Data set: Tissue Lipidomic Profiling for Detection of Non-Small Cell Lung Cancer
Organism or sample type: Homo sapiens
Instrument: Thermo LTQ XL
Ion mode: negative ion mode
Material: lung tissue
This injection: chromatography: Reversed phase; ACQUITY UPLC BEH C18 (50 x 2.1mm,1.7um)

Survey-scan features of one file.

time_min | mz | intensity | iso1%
0.20 | 118.0031 | 8.6e5 | -
0.40 | 112.9839 | 3.1e6 | -
0.42 | 132.8663 | 7.8e5 | -
0.44 | 245.0424 | 2.5e6 | -
0.44 | 273.0375 | 2.1e6 | 11
0.44 | 330.0462 | 2.1e6 | -
0.44 | 727.3988 | 2.1e6 | 38
0.44 | 455.1010 | 1.6e6 | -
0.44 | 256.0586 | 1.4e6 | -
0.44 | 379.0819 | 7.6e5 | -
0.44 | 386.1517 | 7.3e5 | -
0.44 | 239.1141 | 6.3e5 | -
0.46 | 112.9840 | 7.1e7 | 2
0.46 | 293.0485 | 9.2e6 | -
0.46 | 330.0777 | 8.7e6 | 10
0.46 | 215.0318 | 8.2e6 | 8
0.46 | 145.0604 | 7.2e6 | -
0.46 | 334.0749 | 6.5e6 | -
0.46 | 254.0250 | 5.5e6 | -
0.46 | 259.9815 | 5.4e6 | -
0.46 | 377.0849 | 2.3e6 | -
0.46 | 295.0638 | 2.0e6 | -
0.46 | 281.0358 | 1.5e6 | -
0.46 | 126.0016 | 1.3e6 | -
0.46 | 268.8001 | 1.2e6 | -
0.46 | 126.9035 | 1.0e6 | -
0.46 | 127.0497 | 9.8e5 | -
0.46 | 288.8579 | 9.5e5 | -
0.46 | 278.8290 | 8.9e5 | -
0.46 | 152.8822 | 8.9e5 | -
0.46 | 139.9830 | 8.9e5 | -
0.46 | 217.0474 | 8.8e5 | -
0.46 | 306.9184 | 7.9e5 | -
0.46 | 286.8608 | 7.7e5 | -
0.46 | 220.8702 | 7.7e5 | -
0.46 | 208.8441 | 7.7e5 | -
0.46 | 279.0383 | 7.6e5 | -
0.46 | 282.0837 | 7.5e5 | -
0.46 | 218.8731 | 6.0e5 | -
0.46 | 214.0322 | 6.0e5 | -
0.46 | 276.8321 | 5.9e5 | -
0.46 | 146.0808 | 5.8e5 | -
0.46 | 270.7974 | 5.7e5 | -
0.50 | 248.9597 | 1.6e8 | 4
0.50 | 195.0239 | 1.7e7 | 6
0.50 | 154.9723 | 1.6e7 | 2
0.50 | 152.9766 | 1.5e7 | -
0.50 | 264.9337 | 1.0e7 | 5
0.50 | 180.9717 | 8.3e6 | -
0.50 | 151.0247 | 7.2e6 | 6
0.50 | 167.0197 | 5.9e6 | 6
0.50 | 181.9647 | 5.4e6 | -
0.50 | 267.0728 | 3.6e6 | 14
0.50 | 128.0337 | 3.1e6 | -
0.50 | 102.9551 | 2.7e6 | -
0.50 | 170.9429 | 2.6e6 | -
0.50 | 240.0093 | 2.1e6 | -
0.50 | 225.9855 | 2.0e6 | -
0.50 | 191.9936 | 1.9e6 | -
0.50 | 183.9617 | 1.8e6 | -
0.50 | 210.9979 | 1.8e6 | -
0.50 | 127.0361 | 1.7e6 | -
0.50 | 384.9341 | 1.7e6 | -
0.50 | 203.0194 | 1.6e6 | -
0.50 | 241.9596 | 1.6e6 | -
0.50 | 181.0705 | 1.5e6 | -
0.50 | 243.0615 | 1.3e6 | -
0.50 | 284.7742 | 1.1e6 | -
0.50 | 228.9019 | 1.1e6 | -
0.50 | 168.9506 | 1.1e6 | -
0.50 | 150.0406 | 1.1e6 | -
0.50 | 104.9522 | 1.1e6 | -
0.50 | 104.0337 | 9.8e5 | -
0.50 | 271.0032 | 9.6e5 | -
0.50 | 197.9388 | 9.2e5 | -
0.50 | 172.9399 | 9.0e5 | -
0.50 | 148.0423 | 8.9e5 | -
0.50 | 286.7713 | 8.0e5 | -
0.50 | 302.8349 | 7.9e5 | -
0.50 | 176.0082 | 7.9e5 | -
0.50 | 250.9476 | 7.7e5 | -
0.50 | 210.8412 | 7.2e5 | -
0.50 | 282.7771 | 6.8e5 | -
0.50 | 267.9867 | 6.8e5 | -
0.50 | 296.8896 | 6.8e5 | -
0.50 | 300.7484 | 6.7e5 | -
0.50 | 119.0333 | 6.7e5 | -
0.50 | 312.8636 | 6.7e5 | -
0.50 | 287.0013 | 6.5e5 | -
0.50 | 333.0933 | 6.4e5 | -
0.50 | 244.8760 | 6.2e5 | -
0.50 | 204.9694 | 6.2e5 | -
0.50 | 275.9560 | 6.1e5 | -
0.50 | 142.9971 | 6.0e5 | -
0.50 | 243.9568 | 5.7e5 | -
0.50 | 373.8123 | 5.7e5 | -
0.52 | 224.9983 | 4.1e7 | 6
0.52 | 135.0297 | 2.3e7 | 5
0.52 | 187.0407 | 1.0e7 | -
0.52 | 146.9816 | 8.8e6 | 3
